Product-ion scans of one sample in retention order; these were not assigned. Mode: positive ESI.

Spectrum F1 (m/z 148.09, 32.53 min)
++++, 70-100%: 120.9782
+++, 30-70%: 107.0417
++, 10-30%: 54.9829, 120.1355, 133.1226
+, 0-10%: 71.8813, 81.8841, 94.8612, 131.0462

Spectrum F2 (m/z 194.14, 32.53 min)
++++, 70-100%: 153.0562
+++, 30-70%: 151.9154
++, 10-30%: 110.0544, 111.0512, 112.0153, 125.8576, 136.0248, 149.9610, 165.0254, 176.1116, 177.1363
+, 0-10%: 113.8966, 140.0310, 147.8546, 148.9240, 162.9743, 165.9463, 169.0676

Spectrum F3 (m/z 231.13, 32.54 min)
++++, 70-100%: 189.0035, 190.0962, 204.1003
+++, 30-70%: 188.0781, 191.0290, 202.0524, 212.8558, 214.0107, 215.9412
++, 10-30%: 121.8339, 147.0325, 149.0943, 157.0421, 173.0336, 186.0840
+, 0-10%: 151.1969, 159.1943, 185.1354

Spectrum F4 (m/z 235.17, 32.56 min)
++++, 70-100%: 179.1221
++, 10-30%: 96.1319, 148.9028, 191.2269, 194.1827, 216.9688, 218.2308
+, 0-10%: 109.1321, 121.0351, 122.9688, 160.8772, 177.1698, 178.0463, 189.1390, 192.2028, 193.1505, 206.0031, 206.9736

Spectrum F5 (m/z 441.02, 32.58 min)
++++, 70-100%: 422.1241
+++, 30-70%: 176.9440, 291.8540, 384.9016, 397.9546, 414.3942, 422.7400
++, 10-30%: 255.1315, 393.7806, 396.7110, 404.2858
+, 0-10%: 284.0833, 312.0000

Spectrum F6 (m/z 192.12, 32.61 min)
++++, 70-100%: 109.9444
+++, 30-70%: 149.0221, 150.8808, 163.9994, 164.9267, 174.9862
++, 10-30%: 124.0920, 135.9999, 137.0098
+, 0-10%: 123.1586, 132.8810, 151.9532

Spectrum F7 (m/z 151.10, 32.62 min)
++++, 70-100%: 110.1322, 110.9823, 124.1659
+++, 30-70%: 108.9883, 122.9253
++, 10-30%: 93.0628, 95.0554, 105.0610, 132.9004, 134.0672
+, 0-10%: 81.0277, 83.0585, 106.9941, 118.0270, 120.8615, 122.1333

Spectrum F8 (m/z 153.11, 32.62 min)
++++, 70-100%: 111.9467
+++, 30-70%: 111.0562, 136.0688
++, 10-30%: 71.9611, 93.8934, 125.0881, 126.1126
+, 0-10%: 93.0000, 109.1245

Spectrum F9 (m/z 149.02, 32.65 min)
++++, 70-100%: 106.9902, 121.0557, 121.8801
+++, 30-70%: 108.0305
++, 10-30%: 93.1278, 108.9959, 131.0244, 132.9613
+, 0-10%: 90.9160, 103.0453, 122.8779, 131.8708

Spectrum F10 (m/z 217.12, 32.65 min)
++++, 70-100%: 175.0213
++, 10-30%: 132.9393, 158.0977, 176.0473
+, 0-10%: 84.8813, 109.9357, 123.0050, 149.1493, 171.0963, 174.0157, 176.9734, 189.0921, 190.1717, 199.1021, 200.1234, 201.8926

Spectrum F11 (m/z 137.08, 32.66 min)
++++, 70-100%: 94.9397
+++, 30-70%: 110.0764
++, 10-30%: 95.9266, 108.9637, 120.0705
+, 0-10%: 90.9154, 97.0762, 121.9686

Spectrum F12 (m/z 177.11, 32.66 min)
++++, 70-100%: 136.0344, 136.8665, 149.1253
+++, 30-70%: 149.9842, 159.1868, 160.0903
++, 10-30%: 95.1150, 108.9069, 110.0192, 111.0080, 121.1180, 122.0964, 131.1212, 133.0678, 162.0170
+, 0-10%: 82.9289, 107.9424, 117.0502

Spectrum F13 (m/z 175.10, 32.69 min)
++++, 70-100%: 133.9504
+++, 30-70%: 133.1651, 146.9842, 148.1825
++, 10-30%: 85.0894, 107.0230, 119.0986, 140.0152, 157.1477
+, 0-10%: 87.1176, 94.9548, 111.1247, 116.1206, 122.0471, 129.0006

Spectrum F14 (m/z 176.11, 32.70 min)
++++, 70-100%: 133.9939
+++, 30-70%: 81.9918, 134.9492, 135.8637, 149.1934, 161.1266
++, 10-30%: 147.9426, 159.0088
+, 0-10%: 137.0870, 152.9532

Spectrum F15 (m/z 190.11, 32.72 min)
++++, 70-100%: 162.1772, 173.0178
+++, 30-70%: 134.9736, 149.0087, 150.1073, 163.1318
++, 10-30%: 121.8526, 132.1740, 136.1704, 136.9906, 147.0985, 148.1753
+, 0-10%: 106.0833, 119.9675, 121.0000, 133.1667, 157.8937

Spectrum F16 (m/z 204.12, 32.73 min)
++++, 70-100%: 162.1030, 163.1752
+++, 30-70%: 136.0569, 177.0317, 187.1079
++, 10-30%: 161.1729, 175.9868, 186.1655
+, 0-10%: 96.9531, 110.1296, 122.1622, 133.8927, 137.8378, 147.1376, 149.1284, 149.9186, 160.1973, 170.2138

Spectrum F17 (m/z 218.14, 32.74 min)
++++, 70-100%: 175.9917, 177.0045, 190.0239
+++, 30-70%: 161.8560, 174.9681, 177.8740, 201.1102
++, 10-30%: 84.9184, 110.9772, 123.0316, 133.0147, 135.8454, 165.0701, 167.9550, 190.8377, 200.1890, 202.8648
+, 0-10%: 162.9630

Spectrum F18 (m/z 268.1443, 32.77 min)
++++, 70-100%: 212.0625
++, 10-30%: 252.1322
+, 0-10%: 121.0118, 185.2320, 211.2579, 222.0677, 224.8701, 226.1666, 226.9305, 236.0981, 240.1892, 241.0475

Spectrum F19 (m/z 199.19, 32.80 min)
++++, 70-100%: 171.1228
+++, 30-70%: 158.0046, 181.0454
++, 10-30%: 82.8786, 108.0094, 127.1182, 152.8796, 157.0630, 158.9326, 183.9230
+, 0-10%: 83.9555, 94.9572, 110.0273, 143.0460, 164.0802, 172.0215, 172.8675, 183.1988

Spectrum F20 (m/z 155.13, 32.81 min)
++++, 70-100%: 113.9530, 138.1627
+++, 30-70%: 72.0038, 94.9561, 112.0882, 113.1337
++, 10-30%: 70.9618, 84.9630, 98.8776, 108.9445, 123.9495, 137.0151
+, 0-10%: 127.1273

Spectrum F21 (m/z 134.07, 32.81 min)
++++, 70-100%: 106.9826
+++, 30-70%: 93.0062, 118.9307
++, 10-30%: 94.0332, 106.0121, 116.8723
+, 0-10%: 79.9167

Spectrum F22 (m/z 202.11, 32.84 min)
++++, 70-100%: 160.9650, 174.9720
+++, 30-70%: 157.8326, 161.9113
++, 10-30%: 159.1601, 160.1723, 184.8459, 187.1070
+, 0-10%: 70.9167, 95.0000, 136.0283, 145.9539, 147.1112, 147.8900, 153.9480, 155.1377, 183.9546

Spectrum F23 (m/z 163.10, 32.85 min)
++++, 70-100%: 136.0837, 145.0648
+++, 30-70%: 107.0902, 121.0992, 121.9098, 135.1021
++, 10-30%: 81.0537, 117.0354, 119.9703, 147.0659
+, 0-10%: 85.1194, 93.9667, 118.9579

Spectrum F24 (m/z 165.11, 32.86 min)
++++, 70-100%: 137.0441
+++, 30-70%: 82.9677, 108.9793, 119.0987, 122.1187, 123.0304, 123.9507, 147.1445, 148.1552
++, 10-30%: 81.8694, 95.0956, 138.0590
+, 0-10%: 55.9707, 98.9612, 106.0263, 111.0412, 111.9516, 150.0788

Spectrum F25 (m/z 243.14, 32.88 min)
++++, 70-100%: 201.2112, 215.2666
+++, 30-70%: 187.0626, 190.2148, 216.1534
++, 10-30%: 145.0019, 148.9981, 162.1894, 173.0000, 200.1850, 211.1773, 225.2800, 226.2139
+, 0-10%: 159.1134, 160.0435, 175.2050, 176.1134, 188.2004

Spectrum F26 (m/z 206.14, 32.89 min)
++++, 70-100%: 164.0677, 165.2027
+++, 30-70%: 163.0688, 177.9861, 189.1326
++, 10-30%: 97.0981, 120.0881, 121.0330, 135.9274, 145.9663, 146.9230, 149.0936, 151.9744, 166.1166, 179.1635, 188.1734
+, 0-10%: 95.0419, 96.0370

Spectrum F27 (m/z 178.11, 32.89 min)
++++, 70-100%: 136.0000, 137.0195
+++, 30-70%: 150.1733, 160.0641, 161.0401
++, 10-30%: 109.1004, 109.9359, 119.9820
+, 0-10%: 71.9542, 119.1225, 121.1051, 133.1422, 134.9242

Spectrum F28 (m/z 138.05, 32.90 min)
++++, 70-100%: 94.9154, 95.8947
+++, 30-70%: 97.0450, 109.8671
++, 10-30%: 67.0325, 82.0002, 94.1005, 109.0849, 110.9820, 119.9987, 120.9234, 123.0386
+, 0-10%: 67.9167

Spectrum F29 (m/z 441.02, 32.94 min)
++++, 70-100%: 395.2946, 414.3245, 423.1566
+++, 30-70%: 264.2626, 281.1001, 303.1711, 357.1400, 369.4027, 370.3216, 382.4544, 405.3062
++, 10-30%: 256.2855, 276.2137, 277.0410, 316.7815, 352.1673, 413.2000, 422.3554

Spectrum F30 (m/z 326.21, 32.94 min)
++++, 70-100%: 270.2979
++, 10-30%: 309.3079
+, 0-10%: 206.2261, 217.0340, 220.1291, 229.1224, 241.1982, 269.1970, 271.2162, 281.0095, 297.1963, 297.8974, 299.2432, 308.0934

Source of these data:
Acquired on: 7T LTQ FT Ultra, Thermo Fisher Scientific
Run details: run type: pooled QC; method: reverse phase LC, positive ESI, FT-ICR
Project: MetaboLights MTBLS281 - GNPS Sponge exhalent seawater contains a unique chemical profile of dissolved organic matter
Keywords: Coral reef sea water
